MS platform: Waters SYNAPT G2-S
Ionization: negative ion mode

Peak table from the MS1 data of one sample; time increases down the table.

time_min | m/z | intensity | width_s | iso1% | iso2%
2.01 | 292.922 | 5.1e2 | 91 | - | -
2.01 | 287.970 | 4.7e2 | 19 | - | -
2.01 | 131.035 | 4.6e2 | 53 | - | -
2.01 | 172.957 | 4.1e2 | 115 | - | -
2.01 | 146.938 | 4.1e2 | 50 | - | -
2.01 | 466.847 | 4.1e2 | 72 | - | -
2.01 | 226.875 | 4.0e2 | 72 | - | -
2.01 | 326.899 | 3.6e2 | 80 | - | -
2.01 | 592.863 | 3.4e2 | 31 | - | -
2.01 | 444.865 | 3.1e2 | 42 | - | -
2.01 | 258.914 | 2.9e2 | 69 | - | -
2.01 | 164.927 | 2.5e2 | 23 | - | -
2.01 | 297.116 | 2.5e2 | 30 | - | -
2.06 | 248.958 | 4.4e3 | 141 | - | -
2.06 | 316.944 | 3.3e3 | 58 | - | -
2.06 | 242.941 | 2.1e3 | 146 | - | -
2.06 | 283.065 | 2.1e3 | 27 | - | -
2.06 | 452.915 | 1.5e3 | 53 | - | -
2.06 | 351.052 | 6.9e2 | 27 | - | -
2.06 | 137.024 | 6.7e2 | 50 | - | -
2.06 | 330.876 | 6.6e2 | 88 | - | -
2.06 | 188.092 | 6.5e2 | 38 | - | -
2.06 | 235.060 | 5.8e2 | 23 | - | -
2.06 | 514.883 | 5.6e2 | 50 | - | -
2.06 | 211.059 | 5.4e2 | 96 | - | -
2.06 | 272.879 | 5.3e2 | 50 | - | -
2.06 | 254.065 | 5.1e2 | 107 | - | -
2.06 | 195.911 | 4.2e2 | 53 | - | -
2.06 | 290.945 | 4.2e2 | 22 | - | -
2.06 | 213.086 | 3.6e2 | 15 | - | -
2.06 | 322.903 | 3.1e2 | 19 | - | -
2.06 | 196.919 | 3.0e2 | 42 | - | -
2.06 | 164.035 | 2.6e2 | 46 | - | -
2.06 | 198.039 | 2.6e2 | 38 | - | -
2.06 | 205.050 | 2.5e2 | 27 | - | -
2.13 | 185.042 | 1.4e3 | 20 | - | -
2.13 | 117.056 | 1.2e3 | 20 | - | -
2.13 | 224.937 | 7.2e2 | 53 | - | -
2.13 | 239.901 | 5.6e2 | 134 | - | -
2.13 | 190.928 | 4.8e2 | 61 | - | -
2.13 | 582.869 | 4.6e2 | 42 | - | -
2.13 | 586.845 | 4.0e2 | 46 | - | -
2.13 | 201.007 | 4.0e2 | 19 | - | -
2.13 | 435.846 | 2.6e2 | 27 | - | -
2.13 | 204.065 | 2.6e2 | 34 | - | -
2.19 | 160.040 | 3.8e3 | 15 | - | -
2.19 | 162.018 | 3.2e3 | 15 | - | -
2.19 | 312.006 | 2.4e3 | 15 | - | -
2.19 | 178.050 | 9.9e2 | 27 | - | -
2.19 | 273.059 | 4.1e2 | 19 | - | -
2.19 | 213.122 | 3.8e2 | 23 | - | -
2.19 | 267.086 | 3.4e2 | 27 | - | -
2.19 | 263.104 | 3.3e2 | 34 | - | -
2.19 | 394.885 | 3.3e2 | 57 | - | -
2.19 | 271.872 | 3.2e2 | 41 | - | -
2.19 | 178.932 | 2.5e2 | 19 | - | -
2.19 | 315.081 | 1.9e2 | 27 | - | -
2.26 | 224.052 | 1.9e3 | 15 | - | -
2.26 | 343.122 | 1.8e3 | 11 | 25 | -
2.26 | 232.026 | 1.2e3 | 15 | - | -
2.26 | 175.959 | 3.4e2 | 46 | - | -
2.32 | 266.087 | 3.1e3 | 19 | - | -
2.32 | 312.092 | 2.3e3 | 19 | - | -
2.32 | 243.878 | 1.3e3 | 149 | - | -
2.32 | 571.985 | 1.2e3 | 34 | - | -
2.32 | 144.066 | 7.8e2 | 15 | - | -
2.32 | 565.969 | 6.2e2 | 30 | - | -
2.32 | 199.060 | 4.7e2 | 38 | - | -
2.32 | 238.930 | 4.0e2 | 53 | - | -
2.32 | 349.097 | 3.5e2 | 38 | - | -
2.32 | 429.068 | 3.2e2 | 19 | - | -
2.32 | 393.180 | 2.9e2 | 27 | - | -
2.38 | 274.090 | 1.1e3 | 22 | - | -
2.38 | 187.060 | 6.4e2 | 115 | - | -
2.38 | 348.102 | 6.3e2 | 38 | - | -
2.38 | 129.019 | 6.2e2 | 19 | - | -
2.38 | 707.957 | 6.0e2 | 27 | - | -
2.38 | 373.987 | 5.1e2 | 27 | - | -
2.38 | 237.086 | 4.9e2 | 15 | - | -
2.38 | 229.030 | 4.5e2 | 58 | - | -
2.38 | 685.041 | 3.6e2 | 27 | - | -
2.38 | 354.114 | 2.7e2 | 31 | - | -
2.45 | 243.064 | 1.7e3 | 15 | - | -
2.45 | 176.035 | 1.4e3 | 15 | - | -
2.45 | 359.980 | 8.3e2 | 27 | - | -
2.45 | 225.038 | 6.7e2 | 27 | - | -
2.45 | 160.892 | 4.2e2 | 65 | - | -
2.45 | 346.108 | 4.1e2 | 69 | - | -
2.45 | 212.091 | 3.0e2 | 27 | - | -
2.51 | 152.035 | 1.2e3 | 27 | - | -
2.51 | 341.080 | 1.1e3 | 23 | - | -
2.51 | 463.138 | 8.5e2 | 15 | - | -
2.51 | 387.128 | 5.8e2 | 41 | - | -
2.51 | 243.133 | 4.5e2 | 49 | - | -
2.51 | 157.011 | 4.0e2 | 96 | - | -
2.51 | 701.941 | 3.7e2 | 34 | - | -
2.51 | 423.980 | 3.6e2 | 22 | - | -
2.51 | 441.969 | 3.0e2 | 27 | - | -
2.58 | 368.029 | 4.4e3 | 34 | - | -
2.58 | 262.092 | 4.1e3 | 19 | 20 | -
